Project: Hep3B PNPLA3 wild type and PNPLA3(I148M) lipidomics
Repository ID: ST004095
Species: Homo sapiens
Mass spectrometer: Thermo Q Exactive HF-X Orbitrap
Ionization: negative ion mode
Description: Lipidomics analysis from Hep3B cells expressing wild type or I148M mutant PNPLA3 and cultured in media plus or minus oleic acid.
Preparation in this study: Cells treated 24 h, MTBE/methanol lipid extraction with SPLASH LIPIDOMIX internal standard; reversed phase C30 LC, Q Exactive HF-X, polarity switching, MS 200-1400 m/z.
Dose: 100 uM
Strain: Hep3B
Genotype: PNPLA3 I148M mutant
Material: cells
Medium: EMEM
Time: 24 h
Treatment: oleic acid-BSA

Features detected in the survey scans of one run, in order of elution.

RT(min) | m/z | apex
10.84 | 507.332 | 6.2e4
10.84 | 285.207 | 6.1e4
10.84 | 515.468 | 6.0e4
10.85 | 781.632 | 2.2e5
10.85 | 735.582 | 2.1e5
10.85 | 425.400 | 1.6e5
10.85 | 339.200 | 1.6e5
10.85 | 297.153 | 1.4e5
10.85 | 914.576 | 1.0e5
10.85 | 206.972 | 1.0e5
10.85 | 1465.073 | 8.2e4
10.85 | 480.355 | 8.1e4
10.87 | 659.467 | 2.7e5
10.87 | 734.536 | 2.6e5
10.87 | 606.511 | 1.8e5
10.87 | 761.555 | 1.7e5
10.87 | 864.556 | 1.7e5
10.87 | 453.432 | 1.6e5
10.87 | 756.409 | 1.5e5
10.87 | 467.447 | 1.5e5
10.87 | 721.586 | 1.4e5
10.87 | 265.148 | 8.9e4
10.87 | 421.227 | 7.9e4
10.87 | 782.682 | 7.8e4
10.87 | 741.513 | 7.7e4
10.87 | 738.582 | 6.7e4
10.89 | 944.564 | 2.3e5
10.89 | 830.599 | 2.2e5
10.89 | 860.539 | 1.8e5
10.89 | 1582.103 | 1.8e5
10.89 | 1447.123 | 1.8e5
10.89 | 898.483 | 1.8e5
10.89 | 1594.082 | 1.4e5
10.89 | 859.585 | 1.3e5
10.89 | 831.647 | 1.3e5
10.89 | 822.530 | 1.2e5
10.89 | 1463.076 | 1.1e5
10.89 | 267.010 | 9.1e4
10.89 | 752.496 | 8.4e4
10.90 | 794.632 | 3.1e5
10.90 | 674.498 | 1.7e5
10.90 | 769.571 | 1.5e5
10.90 | 886.505 | 1.5e5
10.90 | 880.487 | 1.1e5
10.90 | 1484.081 | 1.0e5
10.91 | 1526.022 | 1.5e5
10.91 | 762.133 | 1.0e5
10.91 | 482.336 | 8.7e4
10.93 | 892.466 | 1.5e5
10.95 | 766.520 | 2.4e5
10.96 | 1482.073 | 2.7e5
10.96 | 1552.038 | 2.4e5
10.96 | 713.562 | 1.7e5
10.96 | 1491.087 | 1.1e5
10.96 | 808.514 | 1.1e5
10.99 | 1492.094 | 1.8e5
10.99 | 735.498 | 9.6e4
11.00 | 924.499 | 2.3e5
11.00 | 789.122 | 1.9e5
11.00 | 1479.112 | 1.0e5
11.02 | 795.015 | 3.5e5
11.02 | 1601.039 | 2.2e5
11.02 | 1588.053 | 2.1e5
11.02 | 783.100 | 2.0e5
11.02 | 902.510 | 1.7e5
11.02 | 796.033 | 1.4e5
11.02 | 907.507 | 1.4e5
11.02 | 455.410 | 1.1e5
11.03 | 685.482 | 2.5e5
11.03 | 789.949 | 1.8e5
11.03 | 834.529 | 1.1e5
11.06 | 720.498 | 3.0e5
11.06 | 1546.083 | 3.0e5
11.06 | 1589.057 | 2.2e5
11.08 | 1570.084 | 2.5e5
11.08 | 686.483 | 1.2e5
11.09 | 770.278 | 2.9e5
11.09 | 776.653 | 2.8e5
11.09 | 411.385 | 1.4e5
11.11 | 721.501 | 1.2e5
11.12 | 782.889 | 3.2e5
11.12 | 1609.126 | 2.0e5
11.12 | 1420.038 | 1.4e5
11.14 | 1576.076 | 1.9e5
11.15 | 1586.126 | 3.4e5
11.15 | 776.162 | 3.2e5
11.15 | 746.514 | 2.8e5
11.15 | 890.526 | 1.6e5
11.16 | 912.521 | 1.8e5
11.18 | 937.582 | 2.2e5
11.19 | 758.535 | 3.0e5
11.19 | 873.551 | 1.6e5
11.19 | 838.544 | 1.5e5
11.19 | 1421.043 | 1.5e5
11.19 | 1634.135 | 1.2e5
11.22 | 1566.072 | 2.0e5
11.22 | 1446.053 | 1.4e5
11.24 | 787.550 | 2.5e5
11.24 | 932.518 | 2.4e5
11.24 | 803.478 | 2.0e5
